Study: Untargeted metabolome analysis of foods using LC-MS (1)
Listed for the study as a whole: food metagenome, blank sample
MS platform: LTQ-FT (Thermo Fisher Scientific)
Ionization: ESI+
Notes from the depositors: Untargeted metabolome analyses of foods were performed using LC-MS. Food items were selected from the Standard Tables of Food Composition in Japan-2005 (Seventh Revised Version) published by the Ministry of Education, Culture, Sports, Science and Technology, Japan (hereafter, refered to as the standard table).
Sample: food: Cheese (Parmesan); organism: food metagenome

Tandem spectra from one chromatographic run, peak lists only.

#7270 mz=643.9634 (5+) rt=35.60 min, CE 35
> 405.971/15
> 602.785/29
> 604.405/17
> 668.194/7
> 736.553/43
> 737.394/6
> 755.286/100
> 803.352/49
> 810.577/17
> 811.610/7
> 1965.276/15
> 1982.468/25
> 1985.908/7
> 1999.699/6

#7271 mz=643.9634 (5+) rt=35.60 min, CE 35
> 405.932/21
> 602.676/35
> 604.417/32
> 668.168/15
> 736.417/35
> 737.097/20
> 754.823/53
> 755.441/100
> 803.299/60
> 810.570/25
> 811.594/11
> 1935.392/10
> 1994.655/10
> 1997.920/15

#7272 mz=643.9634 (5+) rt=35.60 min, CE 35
> 406.005/14
> 602.811/19
> 604.350/11
> 667.956/6
> 736.440/30
> 737.154/8
> 755.142/100
> 803.102/29
> 803.744/12
> 810.532/18
> 1933.675/6
> 1937.501/12
> 1985.230/21
> 1995.290/6

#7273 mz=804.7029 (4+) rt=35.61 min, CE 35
> 608.577/33
> 732.358/29
> 755.104/22
> 765.519/21
> 870.906/29
> 1001.202/51
> 1002.110/66
> 1006.337/65
> 1087.570/20
> 1949.794/20
> 1976.862/45
> 1980.196/26
> 1995.822/41
> 1999.086/100

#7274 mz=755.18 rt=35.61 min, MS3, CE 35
> 406.038/10
> 508.514/13
> 596.694/8
> 639.375/10
> 665.624/9
> 668.063/18
> 682.390/13
> 692.917/11
> 698.668/9
> 724.978/13
> 727.358/12
> 730.344/17
> 736.447/100
> 737.336/19

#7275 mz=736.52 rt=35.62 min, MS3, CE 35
> 596.692/75
> 630.511/42
> 633.753/28
> 639.588/97
> 650.645/27
> 665.523/40
> 667.478/35
> 668.743/45
> 685.115/26
> 697.644/32
> 703.602/49
> 706.872/40
> 724.773/100
> 726.982/62

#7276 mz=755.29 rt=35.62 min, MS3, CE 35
> 406.082/6
> 596.573/4
> 639.258/6
> 665.648/6
> 666.356/5
> 667.971/17
> 682.097/13
> 682.801/10
> 698.798/9
> 714.449/11
> 730.769/12
> 736.523/100
> 739.065/6
> 746.192/6

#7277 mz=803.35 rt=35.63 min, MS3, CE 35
> 587.444/48
> 596.505/41
> 597.347/28
> 608.699/48
> 617.284/23
> 633.028/26
> 690.183/42
> 736.572/91
> 750.045/29
> 759.662/25
> 777.952/22
> 779.657/47
> 782.533/100
> 791.235/51

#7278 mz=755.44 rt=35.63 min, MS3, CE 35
> 508.479/6
> 557.512/8
> 596.447/9
> 665.831/27
> 667.852/16
> 668.538/5
> 682.535/15
> 693.264/6
> 698.683/7
> 726.727/6
> 730.708/12
> 736.456/100
> 737.230/9
> 746.387/7

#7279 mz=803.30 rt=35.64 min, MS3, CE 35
> 597.615/39
> 606.651/28
> 608.824/56
> 657.327/33
> 661.601/33
> 666.610/38
> 667.802/100
> 730.567/43
> 736.443/51
> 750.587/54
> 759.975/39
> 791.294/43
> 792.274/36
> 794.183/61

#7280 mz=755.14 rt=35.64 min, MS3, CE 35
> 508.455/7
> 639.274/9
> 660.452/7
> 665.763/20
> 667.818/6
> 682.254/19
> 698.870/15
> 724.559/9
> 727.044/7
> 730.478/21
> 731.160/5
> 736.035/21
> 736.691/100
> 738.478/12

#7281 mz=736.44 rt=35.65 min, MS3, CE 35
> 429.135/16
> 517.171/18
> 596.262/30
> 596.947/26
> 624.917/23
> 639.456/100
> 659.886/16
> 665.734/46
> 667.615/21
> 668.553/29
> 716.027/28
> 718.501/38
> 724.807/25
> 726.735/32

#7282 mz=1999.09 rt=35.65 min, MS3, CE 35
> 1790.841/18
> 1928.390/22
> 1935.481/25
> 1943.849/27
> 1944.681/43
> 1948.213/37
> 1952.330/20
> 1978.207/46
> 1981.842/18
> 1982.747/64
> 1987.000/52
> 1991.910/22
> 1993.488/23
> 1995.549/100

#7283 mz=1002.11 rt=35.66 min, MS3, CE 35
> 702.384/28
> 795.098/56
> 810.689/33
> 811.667/70
> 815.701/58
> 860.386/61
> 924.192/100
> 924.850/60
> 936.360/45
> 945.330/53
> 953.400/55
> 970.819/29
> 980.378/54
> 981.768/41

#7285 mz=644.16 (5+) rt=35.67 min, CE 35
> 406.022/16
> 602.709/15
> 604.523/10
> 626.902/5
> 667.935/8
> 736.472/28
> 755.178/100
> 802.968/16
> 803.671/19
> 810.582/14
> 811.568/7
> 1977.089/9
> 1982.878/18
> 1998.466/9

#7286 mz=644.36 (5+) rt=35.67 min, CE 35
> 405.883/13
> 602.852/21
> 604.318/16
> 736.486/23
> 737.117/12
> 755.163/100
> 803.040/20
> 803.815/13
> 810.510/17
> 1929.520/19
> 1945.996/9
> 1971.485/8
> 1974.309/16
> 1981.302/14

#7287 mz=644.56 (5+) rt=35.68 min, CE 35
> 406.005/14
> 602.764/15
> 604.474/13
> 667.856/8
> 736.526/30
> 737.355/10
> 755.280/100
> 802.846/9
> 803.582/31
> 810.583/15
> 811.533/8
> 1944.959/8
> 1968.101/8
> 1989.609/20

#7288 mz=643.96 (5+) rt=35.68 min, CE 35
> 602.713/19
> 604.431/17
> 736.694/33
> 755.100/100
> 803.228/31
> 810.550/15
> 1928.651/15
> 1961.519/15
> 1969.196/13
> 1972.817/16
> 1980.386/15
> 1988.721/19
> 1991.557/15
> 1996.576/17

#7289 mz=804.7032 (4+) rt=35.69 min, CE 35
> 608.586/49
> 667.878/34
> 732.495/39
> 755.145/71
> 759.390/33
> 870.827/38
> 923.571/35
> 1001.264/65
> 1001.894/77
> 1006.406/100
> 1022.630/28
> 1968.547/54
> 1988.784/31
> 1998.701/40

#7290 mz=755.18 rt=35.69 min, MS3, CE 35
> 568.784/4
> 596.806/7
> 665.777/8
> 667.494/6
> 668.409/13
> 671.129/5
> 682.283/5
> 692.591/6
> 693.246/6
> 699.060/12
> 724.573/5
> 727.564/4
> 736.590/100
> 742.193/4

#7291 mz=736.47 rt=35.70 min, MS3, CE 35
> 557.916/23
> 561.655/24
> 596.815/78
> 639.364/100
> 660.897/27
> 667.470/39
> 692.754/39
> 698.561/40
> 699.193/27
> 703.741/27
> 705.405/33
> 706.698/24
> 719.166/23
> 724.484/59

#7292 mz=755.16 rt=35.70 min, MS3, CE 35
> 640.416/5
> 665.889/8
> 666.596/5
> 667.874/6
> 668.521/9
> 682.472/9
> 698.243/7
> 699.016/7
> 724.641/5
> 725.987/5
> 726.882/6
> 730.703/8
> 736.484/100
> 737.393/9

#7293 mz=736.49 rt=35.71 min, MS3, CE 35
> 507.553/14
> 508.466/43
> 583.044/16
> 596.716/46
> 633.563/23
> 639.175/100
> 640.143/27
> 641.578/31
> 647.473/23
> 665.971/16
> 668.126/26
> 674.534/18
> 724.563/44
> 727.395/20

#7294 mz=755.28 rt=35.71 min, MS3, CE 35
> 508.343/6
> 639.672/10
> 665.634/7
> 666.297/9
> 668.553/8
> 681.921/8
> 682.559/8
> 683.620/7
> 698.808/12
> 713.477/11
> 724.780/11
> 730.344/9
> 736.466/100
> 737.601/25

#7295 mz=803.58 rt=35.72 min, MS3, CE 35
> 582.664/28
> 596.739/40
> 651.442/27
> 660.942/27
> 667.573/60
> 684.759/48
> 727.216/31
> 731.153/52
> 732.415/40
> 736.011/28
> 736.691/76
> 760.013/62
> 788.403/100
> 793.726/43

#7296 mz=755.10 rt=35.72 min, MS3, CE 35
> 508.480/5
> 550.437/6
> 666.045/9
> 668.178/11
> 682.087/7
> 692.936/5
> 698.650/10
> 710.477/5
> 713.580/5
> 724.600/7
> 725.256/10
> 727.445/4
> 730.546/9
> 736.561/100

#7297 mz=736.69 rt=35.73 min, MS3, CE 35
> 411.203/15
> 548.055/19
> 557.462/25
> 581.729/16
> 633.547/24
> 639.372/100
> 650.533/15
> 667.442/34
> 676.468/41
> 692.820/25
> 706.668/21
> 718.881/29
> 724.165/13
> 725.051/23

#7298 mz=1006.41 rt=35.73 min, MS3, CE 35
> 411.026/29
> 555.027/42
> 770.047/69
> 794.614/40
> 803.231/43
> 810.454/100
> 811.843/33
> 892.854/33
> 908.288/73
> 909.736/78
> 924.780/23
> 958.335/26
> 989.690/95
> 992.850/39

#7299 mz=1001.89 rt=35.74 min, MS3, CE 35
> 525.193/17
> 667.595/38
> 713.300/21
> 730.730/21
> 794.923/26
> 810.550/100
> 811.608/28
> 851.801/45
> 923.927/24
> 925.414/20
> 935.529/23
> 944.006/50
> 944.759/32
> 983.712/20

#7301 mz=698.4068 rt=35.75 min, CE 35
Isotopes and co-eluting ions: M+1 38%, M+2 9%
> 294.252/3
> 312.246/8
> 318.276/4
> 326.137/2
> 355.376/1
> 365.248/2
> 383.234/10
> 454.362/11
> 464.289/11
> 482.352/100
> 510.467/3
> 528.294/95
> 579.518/1
> 680.461/10

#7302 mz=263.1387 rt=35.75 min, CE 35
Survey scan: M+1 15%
> 103.950/5
> 116.021/100
> 119.951/22
> 215.076/2
> 217.138/2
> 244.991/2
> 246.055/8

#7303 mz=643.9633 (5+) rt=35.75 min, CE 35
> 406.027/12
> 602.878/20
> 604.289/9
> 736.357/28
> 736.969/16
> 755.263/100
> 803.122/26
> 803.804/10
> 810.529/17
> 811.558/7
> 1963.845/12
> 1973.743/8
> 1994.646/12
> 1999.651/11

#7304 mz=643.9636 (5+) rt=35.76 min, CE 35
> 405.990/12
> 602.868/15
> 604.483/16
> 736.718/28
> 755.153/100
> 803.344/30
> 810.609/16
> 1908.500/6
> 1960.578/12
> 1965.106/7
> 1966.437/10
> 1967.331/8
> 1979.886/7
> 1996.243/9

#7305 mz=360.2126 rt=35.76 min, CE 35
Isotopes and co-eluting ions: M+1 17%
> 132.033/12
> 201.244/2
> 211.077/5
> 229.004/27
> 242.991/5
> 324.210/5
> 342.106/100

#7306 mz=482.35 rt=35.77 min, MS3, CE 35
> 183.113/7
> 210.917/6
> 272.026/6
> 294.194/13
> 312.229/30
> 340.262/15
> 365.346/6
> 369.256/6
> 383.219/90
> 420.329/4
> 437.218/3
> 438.431/4
> 454.361/68
> 464.370/100

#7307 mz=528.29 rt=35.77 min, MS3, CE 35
> 183.118/6
> 199.003/4
> 211.070/12
> 215.194/2
> 217.082/23
> 268.201/6
> 300.293/13
> 312.229/100
> 318.234/43
> 365.456/4
> 409.225/4
> 466.362/3
> 492.243/2
> 510.362/63

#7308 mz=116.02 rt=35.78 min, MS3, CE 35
> 69.957/100

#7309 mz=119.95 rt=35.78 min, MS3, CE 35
> 92.740/100

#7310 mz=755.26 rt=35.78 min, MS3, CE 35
> 625.094/5
> 639.330/13
> 665.929/18
> 667.995/6
> 668.639/8
> 682.194/13
> 698.912/17
> 713.760/6
> 721.910/5
> 730.721/9
> 736.059/7
> 736.722/100
> 738.234/9
> 739.696/9

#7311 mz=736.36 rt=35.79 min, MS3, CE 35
> 446.059/35
> 493.304/36
> 508.646/45
> 525.469/32
> 526.587/25
> 596.439/20
> 639.381/100
> 651.087/24
> 667.593/35
> 668.578/21
> 673.260/65
> 706.657/26
> 719.638/34
> 724.413/54

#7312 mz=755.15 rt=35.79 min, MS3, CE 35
> 405.868/11
> 508.587/8
> 596.513/6
> 649.804/6
> 665.708/15
> 668.222/6
> 682.145/11
> 692.930/8
> 698.885/12
> 706.995/9
> 730.569/11
> 736.395/100
> 737.231/43
> 739.335/7

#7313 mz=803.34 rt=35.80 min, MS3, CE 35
> 587.416/69
> 596.454/65
> 599.852/73
> 608.169/73
> 609.505/51
> 653.616/46
> 668.760/34
> 675.915/87
> 736.481/54
> 737.130/100
> 758.520/40
> 770.356/58
> 779.981/61
> 790.932/45

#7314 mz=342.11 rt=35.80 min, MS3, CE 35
> 118.027/1
> 131.997/100
> 211.015/10
> 228.870/2
> 242.960/2
> 296.101/11
> 324.093/54
> 324.900/3
> 325.509/2

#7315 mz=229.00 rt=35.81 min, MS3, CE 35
> 111.500/1
> 201.086/23
> 210.957/100

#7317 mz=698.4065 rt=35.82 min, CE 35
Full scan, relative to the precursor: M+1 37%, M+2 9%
> 294.162/4
> 312.253/9
> 318.189/4
> 326.126/4
> 354.230/5
> 355.238/6
> 383.306/9
> 454.272/28
> 455.332/5
> 464.304/13
> 482.307/100
> 528.320/95
> 679.541/2
> 680.565/10

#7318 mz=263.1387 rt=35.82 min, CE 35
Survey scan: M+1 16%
> 103.981/5
> 115.902/100
> 120.003/23
> 244.952/2
> 246.067/9

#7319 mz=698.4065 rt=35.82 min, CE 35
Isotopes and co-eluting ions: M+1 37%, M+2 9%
> 294.227/3
> 312.271/8
> 318.225/4
> 383.217/8
> 454.282/9
> 455.408/8
> 464.237/12
> 465.290/3
> 482.304/100
> 483.395/25
> 528.318/91
> 529.352/24
> 680.374/11
> 681.487/4

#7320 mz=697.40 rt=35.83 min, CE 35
> 244.236/4
> 298.280/12
> 326.183/20
> 343.224/4
> 354.288/21
> 355.300/23
> 372.274/11
> 426.049/4
> 454.301/100
> 485.352/3
> 523.406/13
> 662.213/4
> 679.532/9
> 680.501/12

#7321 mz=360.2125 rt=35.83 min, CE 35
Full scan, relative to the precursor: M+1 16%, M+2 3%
> 132.025/12
> 201.188/2
> 211.004/5
> 229.043/29
> 243.106/5
> 324.090/6
> 342.062/100

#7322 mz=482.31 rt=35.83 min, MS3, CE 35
> 183.212/9
> 211.027/10
> 272.254/7
> 294.260/18
> 312.251/37
> 340.112/27
> 365.117/9
> 368.970/7
> 383.309/98
> 436.221/10
> 437.310/7
> 438.453/9
> 454.274/87
> 464.407/100

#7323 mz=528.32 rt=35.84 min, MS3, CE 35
> 183.196/4
> 199.062/3
> 211.081/11
> 215.194/5
> 217.127/32
> 267.129/3
> 267.996/5
> 300.117/15
> 312.189/100
> 318.251/71
> 409.568/6
> 484.335/7
> 492.278/4
> 510.439/85

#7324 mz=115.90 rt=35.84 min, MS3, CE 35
> 69.892/100

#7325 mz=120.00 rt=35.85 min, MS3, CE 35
> 103.125/100

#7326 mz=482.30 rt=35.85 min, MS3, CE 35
> 183.196/9
> 211.036/8
> 227.069/4
> 229.167/4
> 272.171/3
> 294.141/22
> 312.210/34
> 340.210/16
> 365.183/8
> 369.244/10
> 383.263/100
> 413.301/5
> 454.395/64
> 464.291/85

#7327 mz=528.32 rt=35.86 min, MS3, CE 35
> 183.157/4
> 198.965/5
> 211.063/9
> 215.077/6
> 217.162/29
> 268.251/8
> 294.322/4
> 300.124/12
> 312.146/100
> 318.262/67
> 365.142/4
> 391.252/3
> 466.380/3
> 510.409/76

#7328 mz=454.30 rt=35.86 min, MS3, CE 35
> 157.959/9
> 159.286/4
> 167.983/6
> 185.129/30
> 196.065/7
> 213.119/3
> 279.763/5
> 297.150/12
> 298.303/38
> 325.531/5
> 326.185/100
> 343.319/8
> 426.316/23
> 437.320/13

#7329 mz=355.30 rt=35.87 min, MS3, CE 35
> 129.115/77
> 147.156/62
> 181.252/36
> 209.163/37
> 212.960/32
> 250.136/21
> 250.788/26
> 258.347/18
> 310.167/32
> 337.664/100

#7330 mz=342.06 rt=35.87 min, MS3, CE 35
> 118.069/1
> 131.928/100
> 210.937/6
> 228.839/1
> 296.136/5
> 296.799/1
> 324.039/73
> 324.650/1

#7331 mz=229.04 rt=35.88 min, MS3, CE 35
> 201.100/32
> 210.988/100
> 212.013/9

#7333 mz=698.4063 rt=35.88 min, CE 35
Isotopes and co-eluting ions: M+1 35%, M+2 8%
> 298.188/5
> 312.173/15
> 326.115/9
> 354.289/10
> 355.277/10
> 383.258/13
> 454.263/56
> 455.359/6
> 464.327/11
> 482.282/100
> 523.318/5
> 528.404/99
> 679.462/5
> 680.553/12

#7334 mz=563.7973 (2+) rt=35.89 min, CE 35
> 263.190/12
> 434.104/3
> 468.409/3
> 481.563/3
> 490.557/3
> 499.376/3
> 546.279/3
> 555.096/100
> 641.504/6
> 756.532/2
> 846.541/14
> 847.635/7
> 864.532/22
> 865.557/6

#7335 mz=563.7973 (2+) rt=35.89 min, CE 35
> 263.115/13
> 481.663/3
> 490.495/4
> 499.506/5
> 546.160/2
> 555.107/100
> 556.026/10
> 641.458/5
> 727.508/3
> 756.579/3
> 846.532/15
> 847.578/7
> 864.535/21
> 865.544/11

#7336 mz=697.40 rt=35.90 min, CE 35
> 244.142/6
> 298.294/12
> 326.095/23
> 343.281/5
> 354.429/24
> 355.329/20
> 372.375/13
> 454.331/100
> 485.328/7
> 505.398/4
> 523.411/15
> 662.571/5
> 679.499/8
> 680.432/13

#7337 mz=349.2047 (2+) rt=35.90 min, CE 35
> 158.118/47
> 185.139/6
> 196.096/10
> 213.097/6
> 326.195/4
> 327.835/6
> 340.927/58
> 372.400/11
> 485.375/33
> 486.316/6
> 523.369/67
> 524.502/12
> 540.325/100
> 541.495/20

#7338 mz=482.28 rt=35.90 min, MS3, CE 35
> 183.177/6
> 211.112/7
> 229.212/5
> 272.226/9
> 294.255/17
> 312.269/31
> 340.192/16
> 365.168/6
> 369.278/8
> 383.309/100
> 436.714/6
> 438.393/8
> 454.379/60
> 464.350/98

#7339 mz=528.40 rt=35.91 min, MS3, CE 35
> 199.246/3
> 210.990/10
> 215.265/5
> 217.006/21
> 227.442/3
> 231.124/3
> 267.212/6
> 267.956/5
> 300.201/16
> 312.260/97
> 318.256/58
> 409.316/6
> 466.340/5
> 510.396/100

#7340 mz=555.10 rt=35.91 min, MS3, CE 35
> 263.186/100
> 353.224/13
> 364.517/10
> 382.347/37
> 400.325/20
> 423.870/8
> 468.259/15
> 472.369/12
> 473.164/11
> 481.564/87
> 513.403/13
> 531.837/23
> 532.667/8
> 546.144/53

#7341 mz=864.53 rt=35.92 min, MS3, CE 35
> 494.381/3
> 621.283/2
> 622.169/3
> 709.556/16
> 727.601/4
> 733.478/3
> 735.592/2
> 736.464/4
> 818.522/6
> 828.634/4
> 829.596/3
> 836.656/10
> 846.516/100
> 847.550/9

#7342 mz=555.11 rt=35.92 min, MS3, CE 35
> 263.168/100
> 264.154/13
> 353.181/17
> 382.365/23
> 400.437/13
> 424.120/22
> 434.596/12
> 468.256/23
> 472.367/24
> 481.525/78
> 513.434/16
> 531.858/15
> 532.487/30
> 545.927/74

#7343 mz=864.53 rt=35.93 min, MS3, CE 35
> 604.765/2
> 605.875/3
> 614.274/3
> 691.822/3
> 709.543/10
> 735.305/2
> 736.136/4
> 751.488/2
> 818.748/5
> 829.025/5
> 829.748/2
> 836.574/4
> 846.576/100
> 847.670/4

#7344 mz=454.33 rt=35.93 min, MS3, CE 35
> 157.981/6
> 185.148/19
> 213.218/8
> 280.286/7
> 297.405/17
> 298.237/27
> 308.602/8
> 309.366/20
> 310.363/6
> 325.531/13
> 326.162/100
> 343.274/37
> 426.314/16
> 437.223/39

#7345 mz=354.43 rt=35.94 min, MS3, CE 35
> 129.073/6
> 130.194/6
> 146.948/9
> 179.950/4
> 180.862/4
> 208.155/100
> 209.100/16
> 226.215/25
> 336.637/6
> 337.402/20
> 338.271/16

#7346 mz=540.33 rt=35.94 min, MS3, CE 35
> 477.322/1
> 505.379/4
> 506.373/2
> 523.335/100

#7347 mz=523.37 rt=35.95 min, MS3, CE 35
> 244.300/5
> 299.051/5
> 380.264/6
> 381.247/6
> 396.470/15
> 426.219/38
> 460.476/11
> 461.580/5
> 462.588/18
> 477.284/24
> 478.449/18
> 479.480/8
> 505.283/100
> 506.314/46

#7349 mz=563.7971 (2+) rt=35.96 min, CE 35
> 263.194/11
> 434.065/5
> 468.157/3
> 481.392/3
> 490.517/4
> 499.521/6
> 546.189/4
> 555.096/100
> 641.507/5
> 727.377/3
> 846.547/15
> 847.661/7
> 864.521/25
> 865.582/9

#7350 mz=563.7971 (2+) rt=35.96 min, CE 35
> 263.205/16
> 442.925/4
> 481.687/4
> 490.456/5
> 499.544/6
> 546.163/4
> 554.942/100
> 555.587/55
> 641.506/4
> 727.495/3
> 846.601/15
> 847.540/7
> 864.533/28
> 865.563/12

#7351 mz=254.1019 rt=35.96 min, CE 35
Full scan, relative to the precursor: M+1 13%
> 182.071/5
> 207.990/100
> 235.974/68

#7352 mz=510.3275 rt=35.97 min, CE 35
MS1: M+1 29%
> 197.078/1
> 213.196/100
> 312.167/23
> 395.236/5

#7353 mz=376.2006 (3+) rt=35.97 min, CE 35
> 225.115/6
> 298.624/11
> 321.251/8
> 341.229/10
> 353.265/25
> 355.077/15
> 364.601/100
> 378.781/19
> 400.211/9
> 423.916/7
> 434.235/13
> 442.850/17
> 494.427/7
> 513.280/11

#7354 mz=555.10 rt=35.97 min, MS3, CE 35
> 251.321/10
> 263.073/100
> 264.245/11
> 353.214/14
> 382.364/14
> 400.328/18
> 423.969/19
> 442.766/7
> 468.221/19
> 472.519/15
> 481.517/81
> 531.916/19
> 546.199/72
> 546.886/8

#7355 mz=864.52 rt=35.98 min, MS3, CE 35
> 604.594/2
> 605.349/3
> 621.996/4
> 709.600/13
> 727.457/2
> 733.667/4
> 736.207/3
> 749.505/4
> 818.442/4
> 828.512/5
> 829.393/4
> 836.665/7
> 846.533/100
> 847.482/5

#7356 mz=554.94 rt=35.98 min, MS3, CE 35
> 234.163/8
> 244.063/9
> 263.199/89
> 353.281/21
> 382.302/9
> 400.373/13
> 423.866/15
> 434.416/11
> 468.248/17
> 472.555/35
> 481.504/100
> 513.331/16
> 531.993/22
> 546.025/31

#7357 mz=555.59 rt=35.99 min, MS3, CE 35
> 263.219/100
> 353.210/29
> 382.307/28
> 400.328/22
> 433.924/19
> 442.785/39
> 468.158/34
> 472.569/22
> 481.548/74
> 482.424/18
> 513.289/28
> 531.756/22
> 532.466/34
> 546.303/51

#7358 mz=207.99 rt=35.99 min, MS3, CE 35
> 121.038/2
> 136.035/100

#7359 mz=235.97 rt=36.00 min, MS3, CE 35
> 164.066/8
> 208.082/100
> 218.266/1

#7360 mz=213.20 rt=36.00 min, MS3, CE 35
> 69.897/23
> 97.995/1
> 115.920/100

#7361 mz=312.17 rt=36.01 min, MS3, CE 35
> 125.749/1
> 140.445/1
> 169.039/15
> 196.998/100
> 213.159/36

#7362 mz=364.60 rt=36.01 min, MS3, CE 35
> 128.973/6
> 197.131/61
> 225.029/78
> 263.104/14
> 281.421/9
> 289.673/8
> 303.049/5
> 321.348/46
> 323.795/27
> 332.532/18
> 349.269/100
> 352.776/20
> 353.419/16
> 355.166/8

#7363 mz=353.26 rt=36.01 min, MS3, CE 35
> 129.014/8
> 197.101/25
> 207.074/13
> 224.007/8
> 225.065/100
> 242.076/28
> 275.297/5
> 307.140/1
> 308.427/4
> 325.155/6
> 335.226/21
> 336.264/25

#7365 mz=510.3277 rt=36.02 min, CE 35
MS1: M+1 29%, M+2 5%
> 197.078/2
> 213.061/100
> 312.204/22
> 395.210/5

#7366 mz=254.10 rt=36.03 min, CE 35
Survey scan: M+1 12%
> 181.997/4
> 208.024/100
> 235.998/67
